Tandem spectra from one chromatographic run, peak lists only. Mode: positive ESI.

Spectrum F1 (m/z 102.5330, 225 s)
56.965 = 1000
70.013 = 115
79.018 = 427
88.023 = 210

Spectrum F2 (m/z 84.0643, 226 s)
56.050 = 1000

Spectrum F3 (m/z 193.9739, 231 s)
58.066 = 262
107.049 = 190
135.044 = 1000

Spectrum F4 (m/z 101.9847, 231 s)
56.965 = 1000
70.013 = 148
79.018 = 550
88.023 = 274

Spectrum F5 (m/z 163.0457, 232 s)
80.946 = 188
84.960 = 82
98.956 = 66
105.034 = 58
116.966 = 312
122.019 = 69
138.034 = 91
139.982 = 640
140.030 = 1000
163.046 = 511

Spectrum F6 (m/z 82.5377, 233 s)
55.055 = 692
56.966 = 1000
59.920 = 150
71.030 = 322

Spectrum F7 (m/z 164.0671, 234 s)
82.014 = 147
100.025 = 1000
118.035 = 228
123.040 = 131
140.030 = 60
140.982 = 150
141.025 = 400

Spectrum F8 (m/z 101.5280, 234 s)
56.965 = 1000
70.013 = 178
79.018 = 523
88.024 = 163

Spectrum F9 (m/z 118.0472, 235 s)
55.055 = 105
58.066 = 703
59.074 = 718
72.081 = 1000

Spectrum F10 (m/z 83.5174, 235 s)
55.055 = 271
56.050 = 1000
60.958 = 255
71.059 = 437

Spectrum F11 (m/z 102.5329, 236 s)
56.965 = 1000
70.013 = 129
79.018 = 370
88.024 = 215

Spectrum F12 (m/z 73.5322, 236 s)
56.050 = 1000
57.034 = 306
68.486 = 49
71.030 = 72

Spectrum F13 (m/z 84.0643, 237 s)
56.050 = 1000

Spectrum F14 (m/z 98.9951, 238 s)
56.965 = 1000
71.050 = 162
81.045 = 73
81.071 = 68

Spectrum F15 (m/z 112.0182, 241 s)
56.966 = 577
61.040 = 241
68.008 = 470
77.013 = 1000
86.019 = 284
87.897 = 40
89.002 = 871
94.039 = 41
97.124 = 41
98.008 = 526

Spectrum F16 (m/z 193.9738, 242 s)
58.066 = 257
107.049 = 176
135.044 = 1000

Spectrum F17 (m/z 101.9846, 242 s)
56.965 = 1000
70.013 = 153
79.018 = 513
88.024 = 283

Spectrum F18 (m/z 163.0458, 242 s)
80.946 = 174
84.960 = 76
98.956 = 55
105.034 = 47
116.966 = 277
122.019 = 81
138.034 = 70
139.982 = 460
140.030 = 1000
163.046 = 554

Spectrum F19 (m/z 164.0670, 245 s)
82.014 = 238
100.025 = 1000
118.035 = 232
123.040 = 128
140.030 = 78
140.982 = 91
141.025 = 434

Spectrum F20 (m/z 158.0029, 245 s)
56.965 = 57
78.997 = 234
97.008 = 689
106.992 = 597
120.023 = 55
125.002 = 1000
130.008 = 101
148.018 = 113
158.003 = 41

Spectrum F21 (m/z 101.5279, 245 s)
56.965 = 1000
70.013 = 180
79.018 = 542
88.024 = 167

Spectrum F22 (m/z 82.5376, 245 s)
55.055 = 729
56.965 = 1000
68.012 = 232
71.030 = 230

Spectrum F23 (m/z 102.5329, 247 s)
56.965 = 1000
70.013 = 107
79.018 = 503
88.024 = 177

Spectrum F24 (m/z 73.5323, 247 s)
55.709 = 57
56.050 = 1000
57.034 = 243
64.079 = 55
65.388 = 54
67.262 = 51

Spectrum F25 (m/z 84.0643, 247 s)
56.050 = 1000

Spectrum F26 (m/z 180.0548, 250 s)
56.965 = 1000
97.992 = 278
116.002 = 145
174.985 = 200

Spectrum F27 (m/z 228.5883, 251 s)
56.965 = 246
107.049 = 114
112.991 = 60
131.001 = 101
135.080 = 388
149.012 = 47
152.049 = 80
161.054 = 52
165.056 = 96
169.017 = 49
171.057 = 242
174.062 = 115
180.062 = 288
184.065 = 96
191.107 = 42
193.069 = 107
199.070 = 107
207.033 = 44
208.075 = 1000
217.080 = 110
225.043 = 55

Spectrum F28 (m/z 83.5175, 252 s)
55.055 = 196
55.506 = 192
56.050 = 1000
63.334 = 195
68.247 = 190

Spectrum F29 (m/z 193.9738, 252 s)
58.066 = 246
107.049 = 182
135.044 = 1000

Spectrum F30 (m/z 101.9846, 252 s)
56.965 = 1000
70.013 = 148
79.018 = 533
88.024 = 246

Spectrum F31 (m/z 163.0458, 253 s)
80.946 = 132
84.960 = 70
116.966 = 201
122.019 = 67
138.034 = 71
139.982 = 366
140.030 = 1000
163.046 = 533

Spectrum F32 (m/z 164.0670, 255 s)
82.014 = 205
100.025 = 1000
117.966 = 71
118.035 = 279
123.040 = 171
140.030 = 101
140.982 = 125
141.025 = 420

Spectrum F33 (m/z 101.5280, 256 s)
56.965 = 1000
70.013 = 181
79.018 = 541
88.024 = 163

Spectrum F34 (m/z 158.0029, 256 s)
56.965 = 65
78.998 = 234
97.008 = 688
106.992 = 580
120.024 = 79
125.003 = 1000
130.008 = 101
148.018 = 120

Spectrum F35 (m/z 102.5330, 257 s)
56.966 = 1000
70.013 = 110
79.018 = 453
88.024 = 203

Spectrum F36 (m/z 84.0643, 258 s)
56.050 = 1000

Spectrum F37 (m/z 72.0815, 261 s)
55.019 = 21
55.055 = 382
57.058 = 105
70.375 = 63
72.081 = 1000

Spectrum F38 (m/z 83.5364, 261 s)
51.556 = 228
56.050 = 1000
70.952 = 229
73.701 = 209
76.372 = 198

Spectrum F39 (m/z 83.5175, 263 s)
53.223 = 194
56.050 = 1000
59.233 = 184
60.742 = 182
62.925 = 179
65.236 = 172
72.176 = 314

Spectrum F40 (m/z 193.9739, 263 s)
58.066 = 275
107.049 = 190
135.044 = 1000

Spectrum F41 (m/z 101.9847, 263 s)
56.965 = 1000
70.013 = 153
79.018 = 508
88.024 = 246

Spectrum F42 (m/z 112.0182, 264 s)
56.966 = 465
61.040 = 267
68.008 = 379
70.066 = 42
73.045 = 44
76.109 = 41
77.013 = 1000
86.018 = 344
89.002 = 654
95.024 = 49
98.007 = 472
100.029 = 40

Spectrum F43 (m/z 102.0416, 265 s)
56.966 = 1000
70.013 = 157
79.018 = 544
88.024 = 252

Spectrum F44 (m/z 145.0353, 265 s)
60.987 = 55
78.998 = 76
97.008 = 108
122.019 = 1000
145.035 = 111

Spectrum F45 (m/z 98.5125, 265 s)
56.965 = 1000

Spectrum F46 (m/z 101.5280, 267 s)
56.965 = 1000
70.013 = 182
79.018 = 526
88.024 = 159

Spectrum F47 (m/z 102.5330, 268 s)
56.966 = 1000
70.013 = 106
79.018 = 423
88.024 = 136

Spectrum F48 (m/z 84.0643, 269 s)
56.050 = 1000

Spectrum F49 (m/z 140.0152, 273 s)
56.965 = 331
74.097 = 1000
114.089 = 105
116.966 = 97
116.973 = 69

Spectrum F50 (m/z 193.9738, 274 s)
56.965 = 50
58.066 = 264
107.049 = 190
135.044 = 1000

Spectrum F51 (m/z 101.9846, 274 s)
56.965 = 1000
70.013 = 123
79.018 = 523
88.024 = 244

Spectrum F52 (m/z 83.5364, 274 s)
55.372 = 187
56.050 = 1000
57.336 = 137
57.642 = 149

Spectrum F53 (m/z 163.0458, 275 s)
80.945 = 74
105.034 = 92
116.966 = 177
122.019 = 54
138.034 = 65
139.982 = 247
140.030 = 1000
163.046 = 495

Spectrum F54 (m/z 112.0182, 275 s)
56.965 = 457
59.003 = 54
61.040 = 133
68.008 = 449
69.917 = 60
77.013 = 1000
84.081 = 83
86.018 = 344
89.002 = 849
91.024 = 58
98.007 = 520
100.029 = 91

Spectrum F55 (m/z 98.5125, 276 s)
56.965 = 1000

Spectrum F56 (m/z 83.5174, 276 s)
56.050 = 1000
73.045 = 251
77.046 = 192

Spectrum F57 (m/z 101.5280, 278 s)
56.965 = 1000
70.013 = 173
79.018 = 532
88.024 = 171

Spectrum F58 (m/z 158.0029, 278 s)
56.965 = 67
78.997 = 251
97.008 = 701
106.992 = 547
112.112 = 49
120.024 = 76
125.003 = 1000
130.008 = 110
148.018 = 103

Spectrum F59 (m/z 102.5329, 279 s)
56.965 = 1000
70.013 = 107
79.018 = 363
88.024 = 157

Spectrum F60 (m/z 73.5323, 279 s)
56.050 = 1000
57.034 = 367
57.070 = 73
69.980 = 593
70.454 = 75

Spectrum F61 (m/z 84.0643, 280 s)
56.050 = 1000

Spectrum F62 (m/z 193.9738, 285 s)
58.066 = 243
107.049 = 186
135.044 = 1000

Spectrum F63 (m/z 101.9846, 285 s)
56.965 = 1000
70.013 = 94
79.018 = 443
88.024 = 237

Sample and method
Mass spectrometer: Q Exactive Plus
This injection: material: backyard soil; extract: methanol/dichloromethane/ethyl acetate/acetonitrile 1:1:1:1; state: NC; method: C18 reverse phase, positive mode, Q Exactive Plus; setting: city: Wilmington
Data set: Universtiy of Oklahoma USA soils 2019
